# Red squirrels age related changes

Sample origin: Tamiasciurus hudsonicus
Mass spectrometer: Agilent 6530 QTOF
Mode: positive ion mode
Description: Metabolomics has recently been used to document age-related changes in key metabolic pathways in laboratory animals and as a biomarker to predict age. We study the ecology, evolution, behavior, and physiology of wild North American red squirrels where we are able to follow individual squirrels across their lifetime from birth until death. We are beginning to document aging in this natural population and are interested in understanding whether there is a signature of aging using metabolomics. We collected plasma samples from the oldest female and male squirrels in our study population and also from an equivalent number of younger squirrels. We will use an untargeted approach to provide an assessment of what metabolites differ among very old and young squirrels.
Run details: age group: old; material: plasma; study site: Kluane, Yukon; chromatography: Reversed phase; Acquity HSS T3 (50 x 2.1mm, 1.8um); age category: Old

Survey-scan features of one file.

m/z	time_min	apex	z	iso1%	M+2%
388.220	6.58	3.6e3	2	39	-
273.085	6.61	5.2e3	-	-	-
233.093	6.62	6.5e3	1	15	-
202.144	6.66	1.3e4	1	13	-
232.155	6.71	3.9e3	-	-	-
274.177	6.74	1.3e4	1	13	-
329.140	6.74	6.9e3	1	25	-
283.134	6.74	3.2e3	-	-	-
369.132	6.75	8.9e3	1	22	-
364.177	6.75	6.0e3	-	-	-
311.130	6.75	3.3e3	1	26	-
285.148	6.75	3.1e3	1	24	-
139.112	6.79	1.1e4	1	11	-
243.134	6.82	5.0e3	1	18	-
446.230	6.82	4.8e3	1	34	-
183.063	6.90	6.4e3	-	-	-
302.208	6.95	3.0e3	-	-	-
255.128	6.97	6.1e3	-	-	-
215.135	7.12	6.4e3	-	-	-
327.202	7.16	7.9e3	1	17	-
344.229	7.16	6.7e3	1	20	-
400.262	7.17	2.8e3	-	-	-
297.139	7.18	9.1e3	1	19	-
242.150	7.27	3.5e3	-	-	-
358.181	7.30	8.2e3	1	26	-
246.170	7.32	5.4e3	1	15	-
216.160	7.34	8.6e3	1	15	-
196.095	7.34	6.6e3	-	-	-
174.113	7.35	6.5e3	1	15	-
132.102	7.35	2.8e3	-	-	-
215.126	7.43	8.0e3	-	-	-
283.134	7.56	1.5e4	1	22	-
329.140	7.56	1.1e4	1	22	6
311.129	7.56	5.6e3	1	21	-
206.082	7.56	3.8e3	-	-	-
182.566	7.57	2.9e3	-	-	-
215.126	7.58	4.0e3	-	-	-
167.014	7.59	3.8e3	-	-	-
377.146	7.75	8.4e3	1	23	-
142.967	7.79	3.2e3	-	-	-
181.084	7.79	3.0e3	-	-	-
146.061	7.82	4.1e3	-	-	-
210.109	7.87	4.9e3	1	20	-
166.087	7.87	4.1e3	-	-	-
208.098	7.88	1.4e4	1	14	-
230.080	7.88	1.1e4	1	16	-
162.091	7.89	2.9e3	-	-	-
227.090	7.91	1.0e4	1	12	-
187.097	7.91	5.0e3	-	-	-
169.086	7.92	1.7e4	-	-	-
500.272	7.97	6.8e3	1	26	-
137.060	8.00	1.9e4	1	11	4
242.109	8.00	7.3e3	-	-	-
183.063	8.00	6.9e3	1	13	-
129.054	8.00	3.7e3	-	-	-
517.767	8.03	1.2e4	2	59	-
388.253	8.06	8.1e3	1	17	-
371.228	8.06	6.7e3	1	21	-
128.107	8.06	4.3e3	-	-	-
347.124	8.07	3.8e3	1	18	-
274.177	8.09	1.3e4	1	17	-
97.970	8.10	3.4e3	-	-	-
247.108	8.11	7.1e3	1	19	11
269.093	8.11	4.1e3	-	-	-
273.085	8.31	1.5e4	1	19	77
185.115	8.35	5.2e3	-	-	-
266.140	8.36	9.5e3	-	-	-
370.180	8.36	4.3e3	1	26	-
186.113	8.38	3.2e3	-	-	-
197.079	8.46	1.9e4	1	11	-
157.086	8.46	9.4e3	1	15	-
610.798	8.54	3.5e3	2	66	-
176.071	8.58	1.6e4	1	21	-
198.054	8.60	3.9e3	-	-	-
195.065	8.61	5.9e3	-	-	-
155.072	8.61	3.4e3	-	-	-
541.204	8.62	7.9e3	1	33	9
544.196	8.62	2.9e3	-	-	-
429.090	8.62	3.0e3	-	-	-
466.216	8.62	3.0e3	-	-	-
412.210	8.63	9.0e3	1	22	13
434.192	8.63	5.4e3	-	-	-
183.068	8.63	5.0e3	-	-	-
386.636	8.64	8.3e3	2	56	-
366.625	8.64	7.8e3	-	-	-
473.115	8.64	2.9e3	-	-	-
737.254	8.65	4.5e3	1	55	-
720.251	8.65	2.9e3	1	41	-
255.127	8.65	2.8e3	-	-	-
539.193	8.66	1.9e4	2	73	-
299.164	8.66	1.3e4	1	27	-
297.146	8.66	7.6e3	1	22	-
301.145	8.66	7.6e3	1	23	-
885.333	8.66	7.0e3	2	82	-
347.150	8.66	6.9e3	1	26	-
747.209	8.66	4.7e3	1	47	-
675.281	8.66	3.6e3	1	51	-
366.126	8.67	1.8e4	1	15	-
271.082	8.67	9.9e3	1	18	-
385.106	8.67	7.8e3	1	25	-
221.133	8.67	4.4e3	-	-	-
141.091	8.67	4.1e3	-	-	-
181.084	8.67	5.5e3	1	13	-
540.195	8.67	5.2e3	-	-	-
237.128	8.67	4.7e3	1	27	-
213.566	8.68	3.8e3	-	-	-
447.076	8.68	3.1e3	1	40	-
741.243	8.68	3.1e3	2	90	-
483.123	8.68	2.9e3	1	46	-
203.079	8.69	5.6e3	-	-	-
182.565	8.70	1.8e4	1	7	4
234.079	8.70	1.0e4	2	28	-
212.089	8.70	9.0e3	-	-	-
427.091	8.70	8.8e3	1	22	-
431.104	8.70	4.8e3	1	36	14
773.232	8.70	4.6e3	1	45	50
213.108	8.72	4.1e3	-	-	-
437.237	8.86	1.9e4	1	21	4
432.281	8.86	8.0e3	1	20	-
415.255	8.86	6.3e3	1	22	-
241.106	8.91	3.5e3	1	15	-
183.099	9.06	5.4e3	-	-	-
143.107	9.06	4.2e3	-	-	-
384.167	9.07	1.8e4	1	26	5
406.148	9.07	6.8e3	1	25	-
125.096	9.07	3.6e3	-	-	-
285.148	9.08	1.9e4	1	23	-
241.158	9.08	8.4e3	-	-	-
719.307	9.08	7.9e3	1	47	15
235.086	9.08	7.1e3	2	29	-
349.166	9.08	3.8e3	1	32	12
226.083	9.08	2.9e3	-	-	-
345.170	9.08	2.8e3	-	-	-
205.568	9.08	3.4e3	-	-	-
272.186	9.08	3.3e3	-	-	-
217.155	9.18	2.9e3	-	-	-
216.159	9.20	3.5e3	-	-	-
184.994	9.28	3.2e3	-	-	-
237.112	9.28	2.8e3	-	-	-
149.003	9.36	3.1e3	-	-	-
212.093	9.43	5.4e3	-	-	-
459.281	9.57	5.7e3	1	21	-
481.263	9.58	1.7e4	1	25	4
476.308	9.58	6.9e3	1	28	-
308.187	9.58	2.9e3	1	30	-
181.084	9.59	3.1e3	-	-	-
237.110	9.60	3.4e3	-	-	-
211.096	9.63	3.4e3	-	-	-
745.348	9.73	5.9e3	2	70	-
213.111	9.78	5.7e3	1	13	-
223.097	9.78	3.4e3	-	-	-
138.055	9.83	3.0e3	-	-	-
195.102	9.92	4.5e3	1	15	-
286.202	9.98	1.2e4	1	18	-
184.995	9.98	3.1e3	-	-	-
199.127	10.07	4.5e3	-	-	-
267.123	10.13	4.0e3	-	-	-
337.213	10.15	6.7e3	1	22	-
199.096	10.19	3.4e3	-	-	-
213.110	10.20	5.5e3	-	-	-
208.133	10.21	6.5e3	-	-	-
520.334	10.21	6.4e3	1	25	-
525.289	10.22	1.3e4	1	28	-
503.307	10.22	4.8e3	1	26	-
163.133	10.23	9.4e3	1	11	-
211.097	10.26	3.0e3	-	-	-
197.080	10.27	1.1e4	1	11	-
207.159	10.27	5.4e3	-	-	-
143.071	10.27	3.7e3	-	-	-
175.098	10.28	3.0e3	-	-	-
220.138	10.28	5.0e3	-	-	-
195.100	10.31	7.4e3	-	-	-
517.371	10.34	4.0e3	1	32	-
473.345	10.34	3.4e3	-	-	-
649.450	10.34	3.2e3	1	39	-
561.397	10.35	4.6e3	1	34	-
605.424	10.35	4.2e3	1	33	-
551.355	10.35	3.4e3	1	35	-
595.380	10.38	3.1e3	-	-	-
639.408	10.38	2.9e3	1	42	-
283.202	10.38	3.6e3	-	-	-
207.159	10.39	7.4e3	-	-	-
122.054	10.39	5.0e3	-	-	-
131.107	10.39	3.3e3	-	-	-
164.107	10.41	7.2e3	-	-	-
143.033	10.41	5.1e3	-	-	-
139.111	10.42	3.9e3	-	-	-
186.091	10.43	3.4e3	-	-	-
184.993	10.43	3.2e3	-	-	-
207.157	10.53	5.4e3	-	-	-
131.107	10.53	3.0e3	-	-	-
285.135	10.55	3.4e3	-	-	-
130.065	10.60	4.8e3	-	-	-
212.069	10.61	3.4e3	-	-	-
227.125	10.66	3.0e3	-	-	-
184.993	10.73	3.5e3	-	-	-
186.149	10.74	4.0e3	-	-	-
281.186	10.76	4.1e3	1	21	-
337.213	10.78	7.3e3	1	21	-
569.315	10.79	9.0e3	1	25	6
